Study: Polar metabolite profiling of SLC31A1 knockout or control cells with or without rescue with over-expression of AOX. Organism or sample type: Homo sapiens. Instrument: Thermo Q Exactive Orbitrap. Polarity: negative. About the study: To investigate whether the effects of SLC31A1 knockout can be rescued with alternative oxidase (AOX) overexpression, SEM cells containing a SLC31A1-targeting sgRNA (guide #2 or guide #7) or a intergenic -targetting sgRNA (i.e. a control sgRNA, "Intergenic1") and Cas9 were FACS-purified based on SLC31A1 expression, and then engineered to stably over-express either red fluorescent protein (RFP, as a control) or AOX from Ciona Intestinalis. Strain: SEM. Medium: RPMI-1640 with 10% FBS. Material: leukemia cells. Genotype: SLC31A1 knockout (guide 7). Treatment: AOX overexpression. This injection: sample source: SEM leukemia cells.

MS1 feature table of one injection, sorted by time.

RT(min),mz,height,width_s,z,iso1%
7.05,280.983,7.4e4,19,-,-
7.07,261.085,9.1e4,21,-,-
7.08,231.051,7.2e5,26,-,-
7.08,273.062,1.9e5,22,-,-
7.08,187.098,1.8e5,31,-,-
7.08,276.073,1.5e5,33,-,-
7.08,154.004,1.5e5,19,-,-
7.08,382.983,1.3e5,15,-,-
7.08,276.044,1.3e5,13,-,-
7.08,219.015,1.2e5,31,-,-
7.08,182.046,9.5e4,42,-,-
7.08,412.959,7.9e4,6,-,-
7.10,293.052,1.4e6,43,1,15
7.10,230.011,9.0e5,14,1,17
7.10,217.036,7.2e5,39,-,-
7.10,249.062,5.8e5,63,-,-
7.10,241.021,4.6e5,13,-,-
7.10,150.002,4.3e5,18,-,-
7.10,245.030,3.6e5,28,-,-
7.10,151.061,3.6e5,18,-,-
7.10,199.025,2.7e5,22,-,-
7.10,271.046,2.4e5,16,-,-
7.10,143.035,2.3e5,45,-,-
7.10,381.990,2.3e5,28,-,-
7.10,317.052,2.1e5,29,-,-
7.10,261.074,2.0e5,15,-,-
7.10,183.988,1.9e5,46,-,-
7.10,137.025,1.8e5,55,-,-
7.10,171.103,1.7e5,57,-,-
7.10,115.076,1.6e5,64,-,-
7.10,183.041,1.5e5,37,-,-
7.10,343.067,1.5e5,24,-,-
7.10,260.054,1.1e5,25,-,-
7.10,101.061,1.0e5,25,-,-
7.10,485.078,9.4e4,19,-,-
7.10,246.006,6.9e4,4,-,-
7.13,201.041,1.0e6,52,-,-
7.13,351.012,9.0e5,55,1,16
7.13,233.048,8.4e5,6,-,-
7.13,189.022,7.0e5,10,-,-
7.13,141.020,6.7e5,46,-,-
7.13,153.020,6.5e5,31,-,-
7.13,113.024,6.2e5,28,-,-
7.13,304.037,4.5e5,15,-,-
7.13,125.025,3.1e5,46,-,-
7.13,182.995,2.5e5,58,-,-
7.13,232.051,2.3e5,6,-,-
7.13,144.030,2.2e5,58,-,-
7.13,214.036,2.2e5,22,-,-
7.13,389.091,1.7e5,12,-,-
7.13,245.078,1.7e5,19,-,-
7.13,140.035,1.6e5,57,-,-
7.13,123.015,1.6e5,13,-,-
7.13,139.005,1.5e5,30,-,-
7.13,198.986,1.3e5,12,-,-
7.13,279.073,1.2e5,36,-,-
7.13,423.080,1.1e5,17,-,-
7.13,322.981,8.2e4,4,-,-
7.15,243.051,8.6e5,37,1,11
7.15,130.023,6.5e5,36,-,-
7.15,187.025,5.9e5,42,-,-
7.15,183.030,3.3e5,43,-,-
7.15,469.084,1.5e5,29,-,-
7.15,188.025,1.4e5,10,-,-
7.15,454.093,1.2e5,20,-,-
7.15,154.995,1.1e5,9,-,-
7.15,563.107,9.6e4,18,-,-
7.15,477.070,8.4e4,12,-,-
7.15,407.064,7.8e4,15,-,-
7.17,460.078,3.8e5,21,-,-
7.18,229.987,1.3e6,3,1,11
7.18,106.023,1.2e6,19,-,-
7.18,307.989,7.6e5,3,-,-
7.18,790.943,5.7e5,7,-,-
7.18,308.981,5.5e5,3,1,16
7.18,276.988,4.7e5,3,-,-
7.18,287.058,4.5e5,21,-,-
7.18,242.029,3.3e5,23,-,-
7.18,275.980,2.6e5,3,-,-
7.18,110.991,2.5e5,10,-,-
7.18,273.977,2.3e5,4,2,24
7.18,303.975,2.1e5,3,-,-
7.18,146.025,1.6e5,46,-,-
7.18,426.081,1.4e5,17,-,-
7.18,105.048,1.4e5,12,-,-
7.18,232.974,1.3e5,4,-,-
7.18,261.981,1.2e5,4,-,-
7.18,96.009,1.2e5,37,-,-
7.18,201.982,1.0e5,30,-,-
7.18,157.051,9.7e4,24,-,-
7.18,277.995,8.7e4,4,-,-
7.18,202.072,8.4e4,7,-,-
7.20,453.089,6.6e5,21,-,-
7.20,107.024,3.1e5,16,-,-
7.20,171.139,1.7e5,57,-,-
7.20,227.202,1.1e5,50,-,-
7.20,164.028,1.1e5,6,-,-
7.20,112.012,9.3e4,16,-,-
7.20,347.026,9.3e4,4,-,-
7.20,170.010,8.9e4,6,-,-
7.20,167.035,8.6e4,22,-,-
7.20,370.006,7.7e4,7,-,-
7.23,375.075,1.4e6,21,1,16
7.23,218.036,1.2e6,13,-,-
7.23,531.117,5.8e5,23,1,31
7.23,345.083,3.6e5,30,-,-
7.23,297.047,2.8e5,19,1,17
7.23,476.086,2.7e5,22,-,-
7.23,105.023,2.5e5,15,-,-
7.23,487.095,2.3e5,23,1,25
7.23,320.044,2.2e5,21,-,-
7.23,125.007,2.1e5,10,-,-
7.23,425.058,2.0e5,18,-,-
7.23,406.044,1.9e5,27,-,-
7.23,170.046,1.6e5,39,-,-
7.23,172.958,1.5e5,18,-,-
7.23,155.035,1.4e5,45,-,-
7.23,237.125,1.4e5,60,-,-
7.23,225.041,1.3e5,36,-,-
7.23,393.068,1.3e5,34,1,12
7.23,286.060,1.2e5,34,-,-
7.23,279.036,1.2e5,14,-,-
7.23,458.903,1.1e5,30,-,-
7.23,189.091,1.1e5,10,-,-
7.23,105.024,9.6e4,7,-,-
7.23,463.082,9.3e4,25,-,-
7.23,253.003,9.2e4,7,-,-
7.23,573.092,8.9e4,33,-,-
7.23,475.070,8.5e4,19,-,-
7.23,221.036,8.4e4,6,-,-
7.23,293.176,8.3e4,51,-,-
7.23,179.035,7.6e4,6,-,-
7.24,301.069,3.0e5,22,1,19
7.25,180.067,9.1e5,16,1,11
7.25,283.265,2.6e5,49,1,30
7.25,127.040,1.7e5,37,-,-
7.25,197.996,1.3e5,10,-,-
7.25,104.991,1.2e5,18,-,-
7.25,122.007,9.8e4,29,-,-
7.25,129.031,9.1e4,22,-,-
7.25,425.093,8.2e4,3,-,-
7.25,131.016,8.0e4,7,-,-
7.25,243.032,7.6e4,15,-,-
7.25,495.099,7.2e4,13,-,-
7.25,119.025,7.1e4,6,-,-
7.28,127.004,9.3e5,55,-,-
7.28,164.989,5.6e5,43,-,-
7.28,170.994,4.1e5,24,-,-
7.28,374.078,3.4e5,21,-,-
7.28,220.035,2.7e5,16,-,-
7.28,449.057,1.1e5,14,-,-
7.28,475.089,1.1e5,7,-,-
7.28,142.051,1.0e5,10,-,-
7.28,364.039,7.1e4,3,-,-
7.28,503.086,6.9e4,19,-,-
7.30,149.046,6.8e5,24,-,-
7.30,157.124,3.8e5,88,-,-
7.30,182.094,2.8e5,18,-,-
7.30,258.034,2.1e5,16,-,-
7.30,121.041,1.8e5,42,-,-
7.30,185.987,1.2e5,34,-,-
7.30,471.100,1.1e5,22,-,-
7.30,129.092,1.0e5,30,-,-
7.30,168.030,7.9e4,6,-,-
7.32,474.087,1.0e5,22,-,-
7.32,206.031,1.3e6,28,1,7
7.32,330.047,3.5e5,25,-,-
7.32,530.121,1.6e5,24,-,-
7.32,251.041,1.0e5,22,-,-
7.32,784.155,1.0e5,10,-,-
7.32,125.002,9.4e4,21,-,-
7.35,139.051,1.9e5,40,-,-
7.35,166.055,1.7e5,43,-,-
7.35,148.033,1.5e5,45,-,-
7.35,143.072,1.1e5,19,-,-
7.35,112.040,8.9e4,11,-,-
7.35,158.046,7.7e4,12,-,-
7.35,225.004,7.7e4,10,-,-
7.35,109.029,7.5e4,13,-,-
7.35,139.998,7.3e4,6,-,-
7.37,229.987,1.1e6,3,-,-
7.37,350.977,8.2e5,3,-,-
7.37,586.994,7.2e5,3,1,25
7.37,260.993,6.9e5,3,-,-
7.37,276.988,6.2e5,3,-,-
7.37,426.938,4.0e5,3,-,-
7.37,273.977,3.9e5,4,-,-
7.37,275.980,3.8e5,4,-,-
7.37,303.975,3.7e5,3,-,-
7.37,362.994,3.4e5,3,-,-
7.37,398.958,1.8e5,6,-,-
7.37,575.108,1.6e5,19,-,-
7.37,416.947,1.6e5,3,-,-
7.37,323.044,1.6e5,18,-,-
7.37,478.099,1.0e5,6,-,-
7.37,367.990,9.2e4,19,-,-
7.37,232.053,7.5e4,28,-,-
7.37,80.965,9.5e5,43,-,-
7.37,259.046,7.7e5,44,-,-
7.37,479.085,2.7e5,24,1,24
7.37,347.063,1.1e5,45,1,16
7.37,176.020,1.1e5,18,-,-
7.37,242.177,1.1e5,21,-,-
7.37,181.015,8.5e4,8,-,-
7.37,387.058,8.3e4,29,-,-
7.37,363.057,7.4e4,10,-,-
7.37,256.023,6.8e4,7,-,-
7.40,162.041,6.9e5,33,-,-
7.40,183.000,4.6e5,39,-,-
7.40,110.025,2.4e5,67,-,-
7.40,219.176,2.3e5,45,-,-
7.40,96.977,1.5e5,39,-,-
7.40,157.014,1.3e5,54,-,-
7.40,216.015,1.2e5,39,-,-
7.40,139.006,1.1e5,6,-,-
7.40,304.049,9.9e4,15,-,-
7.40,233.067,9.8e4,24,-,-
7.40,152.996,8.6e4,6,-,-
7.40,382.982,7.9e4,17,-,-
7.40,99.020,7.6e4,12,-,-
7.40,468.101,6.9e4,24,-,-
7.42,260.050,7.3e4,21,-,-
7.42,99.009,1.1e6,36,-,-
7.42,102.020,3.5e5,46,-,-
7.42,366.997,3.2e5,20,-,-
7.42,229.036,3.0e5,20,-,-
7.42,401.057,1.8e5,37,-,-
7.42,218.031,1.8e5,40,-,-
7.42,375.057,1.7e5,27,-,-
7.42,593.119,1.4e5,16,1,18
7.42,153.990,1.2e5,6,-,-
7.42,198.986,1.1e5,29,-,-
7.42,505.065,1.1e5,17,-,-
7.42,398.059,1.0e5,25,-,-
7.42,523.075,1.0e5,21,-,-
7.42,224.003,9.2e4,12,-,-
7.42,322.047,7.8e4,9,-,-
7.42,251.998,7.6e4,23,-,-
7.42,493.099,7.4e4,18,-,-
7.42,294.083,7.2e4,11,-,-
7.44,325.998,1.8e5,14,-,-
7.45,212.003,1.0e5,30,-,-
7.47,270.946,1.1e5,12,-,-
7.47,364.056,7.9e4,12,-,-
7.48,87.009,9.6e5,60,-,-
7.48,382.064,2.8e5,20,-,-
7.48,361.079,2.5e5,55,-,-
7.48,364.053,1.4e5,21,-,-
7.48,154.004,1.2e5,11,-,-
7.48,156.030,8.7e4,24,-,-
7.48,101.061,7.6e4,11,-,-
7.48,159.067,7.2e4,6,-,-
7.50,76.970,3.8e5,42,-,-
7.50,93.035,1.6e5,40,-,-
7.50,199.171,1.5e5,51,-,-
7.50,388.089,9.3e4,26,-,-
7.50,272.944,8.7e4,11,-,-
7.50,200.986,8.7e4,11,-,-
7.50,135.986,7.2e4,11,-,-
7.53,91.022,3.7e5,39,-,-
7.53,100.040,2.4e5,46,-,-
7.53,403.062,2.3e5,17,-,-
7.53,179.056,1.7e5,29,-,-
7.53,143.072,1.3e5,17,-,-
7.53,301.057,1.3e5,20,-,-
7.53,168.013,1.1e5,24,-,-
7.53,325.067,8.8e4,20,-,-
7.53,408.059,6.9e4,11,-,-
7.53,386.035,6.6e4,9,-,-
7.54,571.077,1.2e5,15,1,21
7.55,95.980,2.0e5,40,-,-
7.55,145.051,1.4e5,58,-,-
7.55,153.031,1.3e5,43,-,-
7.55,151.994,1.2e5,37,-,-
7.55,200.104,1.0e5,24,-,-
7.55,171.041,7.7e4,9,-,-
7.58,433.080,1.1e6,14,1,19
7.58,432.084,2.7e5,15,-,-
7.58,419.085,2.7e5,26,-,-
7.58,151.997,1.3e5,15,-,-
7.58,262.057,1.0e5,24,-,-
7.58,475.055,9.4e4,11,-,-
7.58,164.057,9.0e4,9,-,-
7.58,116.983,8.5e4,6,-,-
7.58,360.094,8.3e4,12,-,-
7.58,202.044,8.1e4,12,-,-
7.58,409.079,7.3e4,6,-,-
7.58,409.025,6.9e4,6,-,-
7.59,337.043,1.2e5,11,-,-
7.59,351.075,9.9e4,12,-,-
7.60,272.089,3.1e5,20,1,15
7.60,234.062,1.7e5,13,-,-
7.60,445.100,1.4e5,24,-,-
7.60,335.061,1.3e5,9,-,-
7.60,390.049,1.2e5,30,-,-
7.60,139.005,1.1e5,8,-,-
7.63,362.042,4.9e5,12,-,-
7.63,363.074,4.1e5,8,1,13
7.63,362.055,3.9e5,15,1,18
7.63,477.070,3.2e5,14,1,22
7.63,86.025,2.8e5,51,-,-
7.63,378.050,2.7e5,15,-,-
7.63,122.991,2.6e5,46,-,-
7.63,425.095,2.4e5,19,-,-
7.63,189.052,2.3e5,42,-,-
7.63,74.025,2.0e5,60,-,-
7.63,380.065,2.0e5,16,-,-
7.63,331.049,2.0e5,30,-,-
7.63,495.080,1.8e5,16,1,16
7.63,130.051,1.6e5,40,-,-
7.63,229.959,1.5e5,12,-,-
7.63,465.070,1.3e5,9,-,-
7.63,392.092,1.1e5,19,-,-
7.63,171.067,9.9e4,21,-,-
7.63,351.038,9.7e4,9,-,-
7.63,405.086,9.2e4,18,-,-
7.63,437.074,8.6e4,27,-,-
7.63,336.074,7.7e4,11,-,-
7.65,449.075,1.6e5,14,-,-
7.65,377.054,1.1e5,15,-,-
7.65,421.080,7.2e4,11,-,-
7.65,96.970,8.1e5,6,-,-
7.65,117.019,6.2e5,70,-,-
7.65,353.009,4.7e5,14,1,19
7.65,174.013,4.6e5,27,-,-
7.65,191.056,4.4e5,14,-,-
7.65,153.067,3.7e5,15,-,-
7.65,165.020,3.6e5,48,-,-
7.65,163.017,3.0e5,6,-,-
7.65,111.020,2.4e5,21,-,-
7.65,295.068,2.2e5,37,-,-
7.65,173.046,1.8e5,15,-,-
7.65,278.041,1.6e5,15,-,-
7.65,262.018,1.6e5,12,-,-
7.65,199.991,1.5e5,54,-,-
7.65,192.040,1.4e5,23,-,-
7.65,183.078,1.2e5,11,-,-
7.65,362.079,1.2e5,8,-,-
7.65,87.045,1.1e5,48,-,-
7.65,212.057,7.6e4,8,-,-
7.65,467.085,7.1e4,6,-,-
7.65,447.077,7.0e4,21,-,-
7.65,379.033,6.6e4,8,-,-
7.68,327.048,6.3e5,11,-,-
7.68,391.089,6.2e5,24,-,-
7.68,389.073,5.6e5,30,1,20
7.68,106.996,3.8e5,51,-,-
7.68,223.046,2.5e5,25,-,-
7.68,160.992,2.3e5,18,-,-
7.68,283.068,1.7e5,24,-,-
7.68,402.992,1.7e5,12,-,-
7.68,361.058,1.5e5,11,-,-
7.68,395.064,1.3e5,12,-,-
7.68,345.028,1.1e5,12,-,-
7.68,204.052,1.1e5,20,-,-
7.68,205.036,1.0e5,15,-,-
7.68,315.035,1.0e5,19,-,-
7.68,84.009,9.2e4,32,-,-
7.68,309.083,8.2e4,26,-,-
7.68,247.995,8.2e4,6,-,-
7.68,309.051,7.4e4,11,-,-
7.68,448.079,7.1e4,12,-,-
7.68,494.083,6.9e4,12,-,-
7.70,266.999,1.3e5,15,-,-
7.70,291.053,8.4e5,9,-,-
7.70,381.049,8.0e5,15,1,12
7.70,276.041,6.8e5,8,-,-
7.70,133.014,3.0e5,39,-,-
7.70,335.064,2.3e5,6,-,-
7.70,380.052,1.8e5,15,-,-
7.70,176.028,1.6e5,39,-,-
7.70,379.069,9.5e4,17,-,-
7.70,372.079,8.6e4,16,-,-
7.70,247.027,7.6e4,5,-,-
7.70,397.009,7.6e4,14,-,-
7.70,295.886,7.5e4,5,-,-
7.70,297.883,7.3e4,5,-,-
7.70,229.997,7.0e4,5,-,-
7.73,349.015,3.5e5,11,1,13
7.73,287.052,2.7e5,11,-,-
7.73,305.024,1.2e5,13,-,-
7.73,258.023,1.1e5,12,-,-
7.73,124.041,6.7e4,11,-,-
7.75,71.014,5.7e5,43,-,-
7.75,256.237,1.3e5,51,-,-
7.75,102.976,1.3e5,6,-,-
7.75,397.063,1.2e5,10,-,-
7.75,273.061,1.1e5,10,-,-
7.75,339.058,1.0e5,11,-,-
7.75,291.072,1.0e5,7,-,-
7.75,201.982,9.4e4,7,-,-
7.75,377.035,8.9e4,19,-,-
7.75,231.032,8.4e4,9,-,-
7.75,275.021,8.1e4,7,-,-
7.77,349.040,1.2e6,12,-,-
7.77,267.072,1.4e5,15,-,-
7.77,431.031,6.9e4,6,-,-
7.78,366.073,8.1e5,6,-,-
7.78,446.991,6.8e5,6,1,20
7.78,163.016,4.7e5,9,-,-
